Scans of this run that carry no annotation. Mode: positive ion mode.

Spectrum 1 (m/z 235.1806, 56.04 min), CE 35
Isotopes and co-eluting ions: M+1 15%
86.0793(100) 87.0466(6)

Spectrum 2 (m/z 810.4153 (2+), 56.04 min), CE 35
737.1757(100) 680.2282(49)
802.5227(41) 736.3314(21)
801.8129(21) 788.4545(19)
1165.4626(18) 680.8958(14)
723.0281(14) 1164.4697(13)

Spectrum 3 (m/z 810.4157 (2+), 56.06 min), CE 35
736.5676(100) 680.6132(31)
679.8058(27) 1164.4178(20)
737.5686(19) 722.6602(13)
801.7556(12) 1165.5137(11)
665.9009(9) 787.8077(8)

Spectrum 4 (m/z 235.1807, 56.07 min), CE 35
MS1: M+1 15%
86.0819(100) 87.0689(6)

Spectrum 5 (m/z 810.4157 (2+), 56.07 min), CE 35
736.6863(100) 680.4991(38)
801.7875(33) 679.8202(27)
802.5541(26) 737.5263(19)
1164.4886(17) 1165.4930(15)
666.1741(15) 788.1926(14)

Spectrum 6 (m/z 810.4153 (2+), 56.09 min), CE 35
736.5505(100) 679.8082(25)
680.4169(22) 737.5388(19)
1164.5399(17) 801.8022(15)
1165.5432(12) 722.5977(11)
1065.4266(9) 787.7733(8)

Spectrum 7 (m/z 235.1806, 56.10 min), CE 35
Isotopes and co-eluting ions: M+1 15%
86.0435(100) 87.0930(6)

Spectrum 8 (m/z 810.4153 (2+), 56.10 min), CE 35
737.0585(100) 802.4155(60)
680.5272(49) 736.3423(38)
679.8316(23) 1165.5204(19)
666.3187(17) 1164.4707(17)
722.8035(16) 788.2388(16)

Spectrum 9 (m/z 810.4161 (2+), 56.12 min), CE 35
736.5685(100) 680.0756(52)
737.5390(21) 1164.4055(21)
801.7638(14) 1165.5227(10)
722.6337(10) 788.5298(10)
1065.4841(9) 665.8044(9)

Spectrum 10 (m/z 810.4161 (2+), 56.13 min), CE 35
737.0807(100) 680.0966(89)
736.4266(79) 801.8959(64)
802.5554(33) 1164.4623(29)
1165.5300(23) 788.1200(23)
723.1098(14) 1065.4679(13)

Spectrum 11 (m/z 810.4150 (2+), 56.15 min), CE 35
736.3512(100) 737.0792(100)
680.5555(52) 679.7868(47)
1164.4561(37) 801.8572(29)
1165.4928(22) 665.8641(17)
722.4204(17) 787.8318(16)

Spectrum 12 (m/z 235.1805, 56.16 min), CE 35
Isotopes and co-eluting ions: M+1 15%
86.0264(100) 87.1107(6)

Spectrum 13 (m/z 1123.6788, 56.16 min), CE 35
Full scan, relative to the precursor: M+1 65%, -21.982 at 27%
1065.6067(100) 1066.5952(88)
1106.5986(24) 1105.5980(23)
994.5408(7) 995.5880(6)
1038.6055(4) 1037.6212(4)
1095.5811(4) 1096.7102(3)

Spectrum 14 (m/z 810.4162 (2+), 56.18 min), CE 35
736.2724(100) 737.0981(100)
680.0616(90) 1164.4231(35)
787.8342(23) 666.0728(22)
681.0708(20) 1165.4116(20)
802.0681(19) 723.1177(17)

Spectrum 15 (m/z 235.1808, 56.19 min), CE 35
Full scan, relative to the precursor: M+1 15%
86.0691(100) 87.0837(6)

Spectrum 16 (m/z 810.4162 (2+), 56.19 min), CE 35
736.6141(100) 802.0202(55)
680.5607(37) 679.8444(26)
1164.4702(19) 737.4420(18)
1165.4688(14) 788.1436(14)
722.6619(14) 666.5669(9)

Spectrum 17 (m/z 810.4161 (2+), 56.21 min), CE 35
736.5424(100) 679.8552(29)
680.5510(27) 737.5416(22)
1164.3842(18) 801.8464(16)
666.0707(14) 722.5838(12)
1165.4177(11) 788.6745(10)

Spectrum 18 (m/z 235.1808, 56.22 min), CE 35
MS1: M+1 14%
86.0495(100) 87.1343(5)

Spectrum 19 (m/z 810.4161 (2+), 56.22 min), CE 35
737.0479(100) 680.2191(56)
802.4710(38) 736.3126(26)
801.8425(23) 1165.4941(20)
722.8119(15) 666.1159(15)
788.5384(14) 1164.4364(13)

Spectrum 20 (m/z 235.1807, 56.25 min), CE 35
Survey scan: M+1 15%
86.0576(100) 87.0823(6)

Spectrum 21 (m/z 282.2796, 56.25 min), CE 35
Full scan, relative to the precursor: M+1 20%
265.2245(100) 247.2705(89)
149.1405(9) 163.1560(7)
177.1890(7) 135.1606(7)
151.1286(4) 128.0708(4)
109.1423(4) 95.0641(4)

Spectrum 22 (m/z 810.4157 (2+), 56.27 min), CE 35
736.5576(100) 680.0901(48)
1164.5150(16) 737.6199(15)
722.6209(13) 666.1142(12)
801.7270(10) 1165.5366(10)
681.0226(9) 788.4918(8)

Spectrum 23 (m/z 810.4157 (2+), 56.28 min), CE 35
736.6425(100) 680.5042(49)
801.8284(37) 802.5388(33)
737.4769(28) 679.7995(22)
1164.4706(19) 1165.4849(17)
788.5841(15) 722.7282(13)

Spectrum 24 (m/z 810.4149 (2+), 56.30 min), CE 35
736.3306(100) 736.9537(62)
679.8654(47) 680.5483(47)
1164.4609(32) 737.6583(31)
788.1043(28) 666.1117(23)
1165.5037(19) 802.0943(15)

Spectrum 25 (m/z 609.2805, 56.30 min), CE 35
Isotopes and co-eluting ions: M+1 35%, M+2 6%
448.1825(100) 397.1941(94)
398.1855(24) 449.2200(24)
577.2288(22) 195.0386(17)
436.2428(14) 365.1488(11)
578.2882(9) 236.1869(8)

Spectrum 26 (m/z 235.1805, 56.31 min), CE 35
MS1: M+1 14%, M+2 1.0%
86.0555(100) 87.0954(6)

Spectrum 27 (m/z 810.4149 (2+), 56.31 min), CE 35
736.6386(100) 680.0945(56)
801.8429(39) 802.5136(29)
737.5350(20) 1164.5020(18)
788.2488(15) 1165.5432(14)
680.9781(12) 723.0867(11)

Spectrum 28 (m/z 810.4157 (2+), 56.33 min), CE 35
736.3712(100) 737.1436(97)
680.1130(85) 1164.5262(35)
801.8770(24) 788.0984(23)
666.0679(23) 722.5695(21)
681.0848(17) 1165.5132(14)

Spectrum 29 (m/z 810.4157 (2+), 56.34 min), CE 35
737.0323(100) 680.3365(77)
736.3724(43) 801.8631(33)
802.4964(26) 1164.4587(20)
1165.5007(20) 666.2578(18)
722.7292(18) 788.5634(18)

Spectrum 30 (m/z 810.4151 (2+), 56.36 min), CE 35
736.4005(100) 737.0455(86)
679.8234(44) 680.5069(42)
1164.3953(30) 788.0500(25)
1165.5156(18) 1065.3445(14)
802.0530(14) 665.8511(13)

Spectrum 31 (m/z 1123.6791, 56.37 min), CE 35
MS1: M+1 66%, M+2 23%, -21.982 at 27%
1065.5552(100) 1066.6044(96)
1106.6006(24) 1105.5840(22)
995.5139(7) 994.5847(7)
1038.6091(5) 1037.5837(5)
1095.5189(3) 1096.6260(3)

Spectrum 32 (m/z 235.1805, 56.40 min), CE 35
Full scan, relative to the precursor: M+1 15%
86.0632(100) 87.0443(6)

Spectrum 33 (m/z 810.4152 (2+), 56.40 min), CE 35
736.6807(100) 680.5159(37)
801.8260(30) 679.8461(24)
802.5162(23) 1164.5123(17)
788.2479(16) 737.4955(15)
1165.4542(14) 722.7277(13)

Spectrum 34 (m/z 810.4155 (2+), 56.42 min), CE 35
736.5766(100) 680.0762(52)
737.5297(18) 1164.4604(18)
788.1100(15) 722.5859(13)
1165.5125(11) 1065.4237(9)
681.1024(9) 802.0983(8)

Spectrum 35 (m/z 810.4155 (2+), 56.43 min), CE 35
737.0371(100) 802.0540(81)
680.1237(74) 736.3623(63)
1164.4844(27) 788.2039(24)
722.7159(20) 1165.4768(20)
680.9832(16) 666.5117(15)

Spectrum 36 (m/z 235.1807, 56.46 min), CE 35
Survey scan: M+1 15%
86.0151(100) 87.1278(6)

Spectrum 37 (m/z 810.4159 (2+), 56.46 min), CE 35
736.5766(100) 801.7601(37)
680.5352(34) 679.8936(32)
802.4788(27) 737.4946(23)
1164.4446(20) 788.6138(16)
666.1574(15) 722.7301(14)

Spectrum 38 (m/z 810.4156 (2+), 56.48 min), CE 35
736.5630(100) 679.8424(31)
680.6310(29) 737.5471(20)
1164.4082(18) 801.7877(13)
722.6014(12) 1165.5374(11)
787.8665(10) 788.5756(9)

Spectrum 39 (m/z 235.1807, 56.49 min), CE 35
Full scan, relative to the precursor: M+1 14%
86.0393(100) 87.1226(7)

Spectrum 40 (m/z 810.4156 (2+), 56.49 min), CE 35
736.7620(100) 680.2363(58)
802.6132(41) 737.4044(28)
722.8987(19) 1165.5376(19)
801.9520(17) 666.2062(16)
1164.5610(14) 788.2036(13)

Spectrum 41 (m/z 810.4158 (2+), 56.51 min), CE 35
736.6052(100) 679.7907(27)
680.4013(23) 1164.4292(18)
788.0450(17) 737.4080(15)
722.6275(14) 802.0301(11)
1165.5272(10) 1065.3746(9)

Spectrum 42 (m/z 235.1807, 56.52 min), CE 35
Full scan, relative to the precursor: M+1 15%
86.0389(100) 87.0543(6)

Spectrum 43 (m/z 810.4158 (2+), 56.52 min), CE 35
737.0172(100) 680.1475(74)
736.3820(58) 801.8322(49)
802.5079(35) 1164.4470(25)
666.1124(20) 1165.4854(20)
788.5491(19) 722.6672(17)

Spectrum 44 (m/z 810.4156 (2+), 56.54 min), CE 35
737.1281(100) 736.3206(82)
680.4955(40) 679.7615(36)
1164.4619(27) 788.0223(25)
722.6612(20) 1165.4139(16)
802.0339(15) 665.8644(12)

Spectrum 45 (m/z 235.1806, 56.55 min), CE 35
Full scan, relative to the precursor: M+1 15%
86.0847(100) 87.1050(6)

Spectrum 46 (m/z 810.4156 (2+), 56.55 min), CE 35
737.0347(100) 680.1541(73)
736.3483(59) 801.8280(48)
802.4998(32) 1164.3811(25)
1165.4713(21) 666.2150(20)
788.5205(18) 723.0977(14)

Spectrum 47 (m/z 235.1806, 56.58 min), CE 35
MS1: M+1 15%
86.0475(100) 87.0839(6)

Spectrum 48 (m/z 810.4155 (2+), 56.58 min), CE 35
736.6685(100) 680.5513(39)
801.8731(35) 802.5096(25)
679.8330(24) 1164.4375(18)
737.4976(16) 1165.4465(15)
722.7217(14) 788.2005(12)

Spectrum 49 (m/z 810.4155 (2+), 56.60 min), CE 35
736.5457(100) 680.0450(50)
737.5381(19) 1164.4863(19)
801.9011(19) 722.6973(14)
681.0156(11) 1065.5049(11)
1165.5077(11) 787.8453(10)

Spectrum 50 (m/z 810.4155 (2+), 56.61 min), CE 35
737.0472(100) 680.1588(68)
802.4806(48) 736.4088(39)
801.8566(30) 666.1937(21)
1164.4219(19) 1165.5280(18)
788.2790(16) 723.0734(14)

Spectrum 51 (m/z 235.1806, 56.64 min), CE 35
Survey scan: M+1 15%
86.0623(100) 87.0813(7)

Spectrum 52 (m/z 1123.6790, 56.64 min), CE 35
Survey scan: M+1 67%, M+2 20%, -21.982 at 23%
1066.6045(100) 1065.6072(61)
1106.5872(28) 1105.5769(13)
995.6169(7) 994.6079(5)
1038.5720(4) 1096.6870(3)

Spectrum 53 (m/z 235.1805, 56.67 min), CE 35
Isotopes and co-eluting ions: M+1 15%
86.0678(100) 87.1119(6)

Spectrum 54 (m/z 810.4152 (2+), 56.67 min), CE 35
736.6025(100) 680.1225(54)
801.8323(40) 802.5034(29)
737.4762(23) 1164.5051(21)
1165.5511(17) 680.9559(12)
788.6161(11) 666.5804(11)

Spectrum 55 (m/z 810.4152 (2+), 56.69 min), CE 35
736.5759(100) 680.5467(30)
679.7446(27) 737.6072(20)
1164.4113(16) 788.0110(15)
801.7283(12) 1165.4253(11)
1065.4988(9) 723.1498(9)

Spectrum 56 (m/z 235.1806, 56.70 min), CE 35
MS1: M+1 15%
86.0466(100) 87.0772(6)

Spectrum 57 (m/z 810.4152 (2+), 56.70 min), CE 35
737.0904(100) 680.1188(73)
736.3052(55) 801.8597(47)
802.5170(36) 1164.4408(23)
788.5333(22) 1165.5544(21)
666.0678(19) 723.0755(14)

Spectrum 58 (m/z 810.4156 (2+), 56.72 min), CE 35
736.7654(100) 680.0545(51)
1164.4578(20) 788.0862(14)
801.8511(14) 736.1636(13)
722.6391(12) 1165.4523(10)
681.0419(10) 666.6694(9)

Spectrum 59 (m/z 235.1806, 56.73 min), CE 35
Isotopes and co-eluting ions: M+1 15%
86.0067(100) 87.0664(6)

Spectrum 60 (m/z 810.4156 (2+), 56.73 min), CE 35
736.7816(100) 680.1470(57)
802.4665(39) 801.8168(29)
737.5184(24) 1165.5454(19)
681.0085(18) 1164.5056(17)
722.6986(15) 788.2286(14)

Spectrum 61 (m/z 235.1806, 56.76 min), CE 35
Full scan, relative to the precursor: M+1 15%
86.0392(100) 87.1441(6)

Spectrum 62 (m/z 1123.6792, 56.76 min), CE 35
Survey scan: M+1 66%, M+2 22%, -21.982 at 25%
1065.7026(100) 1066.5801(75)
1106.6323(22) 1105.6390(22)
994.5818(7) 995.6038(5)
1037.6473(4) 1038.6390(4)
1095.6482(3) 863.4648(3)

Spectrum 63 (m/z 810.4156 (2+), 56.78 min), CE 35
736.5599(100) 680.0806(51)
737.5799(17) 1164.4824(17)
666.1444(13) 801.9921(12)
1165.4841(12) 681.0223(10)
788.5810(9) 787.8738(9)

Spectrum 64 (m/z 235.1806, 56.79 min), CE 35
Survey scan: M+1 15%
86.0450(100) 87.0734(6)

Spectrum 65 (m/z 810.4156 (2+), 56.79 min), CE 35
736.9921(100) 680.0953(59)
801.8905(38) 736.3172(36)
802.4953(35) 1165.4939(21)
1164.4910(20) 788.1542(17)
666.0694(17) 722.7571(15)

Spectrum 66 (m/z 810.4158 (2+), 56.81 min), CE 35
736.2950(100) 736.9212(83)
679.8698(53) 680.5413(51)
1164.4659(34) 737.5708(32)
1165.4958(20) 788.5349(19)
801.7413(17) 723.0948(16)

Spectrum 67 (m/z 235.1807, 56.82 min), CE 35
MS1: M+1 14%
86.0618(100) 87.1393(6)

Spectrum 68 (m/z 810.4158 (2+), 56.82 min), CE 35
736.6800(100) 802.1868(56)
680.1006(54) 737.5059(18)
1164.3992(17) 1165.4709(16)
666.0967(14) 788.1909(13)
681.0106(13) 722.6471(12)

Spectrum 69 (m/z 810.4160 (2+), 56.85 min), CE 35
737.0434(100) 802.1702(69)
680.5167(47) 736.3655(39)
679.8456(25) 1165.4440(20)
1164.4646(19) 666.1463(16)
788.1971(15) 722.7999(13)

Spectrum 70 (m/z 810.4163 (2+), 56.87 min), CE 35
736.3979(100) 737.0468(83)
680.4809(53) 679.7893(46)
1164.4994(31) 722.6509(24)
666.0977(21) 801.7806(21)
1165.4547(17) 788.5838(16)

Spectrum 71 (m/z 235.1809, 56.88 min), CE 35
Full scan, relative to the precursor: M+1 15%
86.0388(100) 87.0872(6)

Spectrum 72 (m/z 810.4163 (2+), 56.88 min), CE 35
736.6815(100) 680.1268(50)
801.8366(37) 802.5167(25)
737.5165(19) 1165.5630(16)
1164.5104(15) 666.1009(14)
788.1957(13) 680.9963(11)

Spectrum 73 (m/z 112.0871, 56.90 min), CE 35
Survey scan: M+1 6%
71.0967(100) 72.1066(7)

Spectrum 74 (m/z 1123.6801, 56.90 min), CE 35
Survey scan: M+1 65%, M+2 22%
1065.5818(100) 1066.5946(61)
1105.6062(23) 1106.6395(17)
1067.6062(17) 994.5321(9)
995.6016(5) 1037.6079(4)
1107.7419(4) 1095.6484(3)

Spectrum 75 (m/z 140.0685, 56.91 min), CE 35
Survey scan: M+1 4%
118.0932(100) 98.9796(86)
96.9420(79) 125.9162(23)
119.0746(21) 126.8409(20)
96.0556(19) 98.0493(19)
101.0161(16) 121.0484(14)

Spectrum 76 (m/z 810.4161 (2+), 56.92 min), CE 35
736.3333(100) 737.0474(83)
802.0571(68) 679.7800(55)
680.5020(52) 1164.4625(43)
788.1644(29) 666.0568(26)
1165.5153(19) 722.4086(15)

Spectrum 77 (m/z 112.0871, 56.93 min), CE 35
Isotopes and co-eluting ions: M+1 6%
71.0950(100) 100.9668(28)
88.0875(9)

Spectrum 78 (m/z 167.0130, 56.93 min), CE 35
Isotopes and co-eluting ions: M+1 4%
125.9968(100)

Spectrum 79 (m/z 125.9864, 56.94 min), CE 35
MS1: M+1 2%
84.9545(100) 105.3486(4)

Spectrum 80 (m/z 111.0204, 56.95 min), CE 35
88.0271(100) 70.0427(99)
97.1000(56) 82.9345(53)
106.9195(40) 105.0381(14)

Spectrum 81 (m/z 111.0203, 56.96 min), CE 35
97.0871(100) 66.0954(66)
68.0720(30) 69.0556(20)
67.0267(15) 85.1107(11)

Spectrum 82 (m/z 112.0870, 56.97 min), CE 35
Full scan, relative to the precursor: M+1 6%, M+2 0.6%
98.0711(100) 107.9218(35)

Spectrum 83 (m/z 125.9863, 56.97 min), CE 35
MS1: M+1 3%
85.0886(100)

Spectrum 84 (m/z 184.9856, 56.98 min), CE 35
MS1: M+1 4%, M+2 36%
176.1142(100) 143.9970(72)
141.0103(63)

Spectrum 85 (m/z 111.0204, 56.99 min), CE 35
69.0803(100) 66.0011(61)
108.0515(58) 102.0549(26)
70.0339(15) 84.1170(12)
82.0418(7) 67.0709(7)
56.9216(3)

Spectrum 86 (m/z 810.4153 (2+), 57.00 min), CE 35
736.3900(100) 737.0231(90)
680.5126(52) 679.7861(51)
1164.4508(33) 802.0185(25)
788.0689(25) 666.1774(25)
1165.4990(20) 722.6164(19)

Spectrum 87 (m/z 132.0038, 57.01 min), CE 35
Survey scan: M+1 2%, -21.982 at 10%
110.9936(100) 87.9482(67)
110.0034(28) 103.9245(13)
118.8709(10) 86.0649(4)
89.0125(3)

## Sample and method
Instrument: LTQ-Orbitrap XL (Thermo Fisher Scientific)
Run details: blank injection
Data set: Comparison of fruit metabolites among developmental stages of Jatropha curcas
